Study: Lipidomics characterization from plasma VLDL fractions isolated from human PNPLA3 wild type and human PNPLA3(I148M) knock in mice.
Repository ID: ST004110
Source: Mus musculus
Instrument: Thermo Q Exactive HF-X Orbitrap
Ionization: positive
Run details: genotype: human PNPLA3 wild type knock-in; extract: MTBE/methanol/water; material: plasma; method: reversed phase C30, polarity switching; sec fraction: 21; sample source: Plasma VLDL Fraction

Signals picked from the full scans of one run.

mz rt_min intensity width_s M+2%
295.1532 1.35 2.4e5 11 -
277.2009 1.35 1.8e5 8 -
343.2091 1.35 1.7e5 11 -
436.3168 1.35 1.1e5 9 -
266.2324 1.37 4.2e5 8 -
375.3580 1.37 1.3e5 8 -
271.1878 1.38 4.1e5 8 -
353.0784 1.43 1.6e5 11 -
298.2375 1.46 1.4e5 10 -
401.3737 1.46 1.1e5 11 -
272.2582 1.50 5.3e5 11 -
263.2005 1.50 1.4e5 12 -
243.0839 1.50 1.1e5 7 -
242.2841 1.52 4.5e5 9 -
250.1589 1.52 2.5e5 6 -
307.2479 1.52 1.1e5 9 -
214.2529 1.55 1.8e5 11 -
209.1899 1.58 1.4e5 8 -
250.2165 1.58 1.3e5 8 -
271.1692 1.61 3.4e5 11 -
287.2003 1.61 1.2e5 18 -
304.2997 1.62 4.0e5 12 -
289.2372 1.62 2.8e5 8 -
258.2216 1.62 2.0e5 7 -
268.1907 1.62 1.7e5 8 -
289.2159 1.67 1.2e5 16 -
307.2264 1.67 1.1e5 11 -
264.1744 1.68 4.0e5 7 -
329.2084 1.68 1.5e5 10 -
265.1777 1.70 1.4e5 10 -
389.2153 1.76 2.2e5 11 -
359.3630 1.76 1.4e5 15 -
416.2061 1.77 1.1e5 9 -
431.2177 1.79 3.5e5 10 -
381.1098 1.80 2.6e5 11 -
387.1910 1.80 1.1e5 9 -
417.4052 1.81 2.1e5 10 -
514.3956 1.81 1.3e5 10 -
470.3691 1.83 1.7e5 10 -
232.1121 1.84 3.4e5 8 -
426.3428 1.84 1.9e5 10 -
382.3165 1.84 1.7e5 11 -
310.1796 1.84 1.5e5 9 -
385.3788 1.84 1.2e5 18 -
326.2689 1.86 2.5e5 11 -
312.2296 1.89 3.8e5 10 -
309.2422 1.89 2.8e5 11 -
355.2352 1.89 2.4e5 9 -
211.1098 1.89 2.0e5 9 -
311.2091 1.89 1.9e5 10 -
354.3002 1.89 1.9e5 11 -
331.2251 1.89 1.5e5 11 -
313.1432 1.89 1.3e5 11 -
273.2212 1.89 1.2e5 11 -
289.1537 1.89 1.2e5 9 -
330.1800 1.91 1.6e5 9 -
378.3211 1.97 4.7e5 9 -
288.2532 1.97 4.4e5 15 -
302.3053 1.97 2.6e5 90 -
316.3210 1.97 1.7e5 22 -
443.4208 1.97 1.7e5 16 -
399.2506 1.98 4.2e5 10 -
205.0861 1.98 1.8e5 10 -
342.1675 2.01 2.0e5 9 -
324.2168 2.03 4.7e5 10 -
209.0810 2.03 1.9e5 8 -
265.1434 2.03 1.7e5 11 -
664.4638 2.04 1.2e5 11 -
620.4374 2.06 1.5e5 11 -
228.2686 2.06 1.1e5 20 -
475.4472 2.07 5.1e5 9 -
576.4112 2.07 1.4e5 13 -
532.3848 2.09 1.7e5 12 -
273.1848 2.12 1.2e5 12 -
457.4174 2.12 1.1e5 8 -
488.3583 2.13 1.8e5 13 -
444.3320 2.16 1.3e5 12 -
484.3846 2.18 1.2e5 15 -
501.4628 2.19 4.5e5 14 -
440.3585 2.19 1.3e5 12 -
308.2794 2.19 1.1e5 29 -
258.2792 2.21 5.0e5 11 -
577.3851 2.23 3.3e5 18 -
343.3681 2.28 1.7e5 12 -
568.3405 2.28 1.3e5 14 -
264.2533 2.28 1.2e5 11 -
355.9342 2.29 4.3e5 207 -
269.2087 2.31 2.2e5 12 -
247.2267 2.31 1.2e5 10 -
403.2328 2.32 3.7e5 10 -
480.3352 2.32 1.6e5 9 -
425.2145 2.34 2.9e5 11 -
854.5842 2.35 4.2e5 13 -
898.6108 2.35 1.5e5 13 -
458.3219 2.37 2.2e5 8 -
855.5877 2.40 1.9e5 14 -
544.3401 2.43 2.7e5 12 -
329.2104 2.49 1.7e5 12 -
369.3839 2.49 1.5e5 20 -
639.4083 2.49 1.1e5 16 -
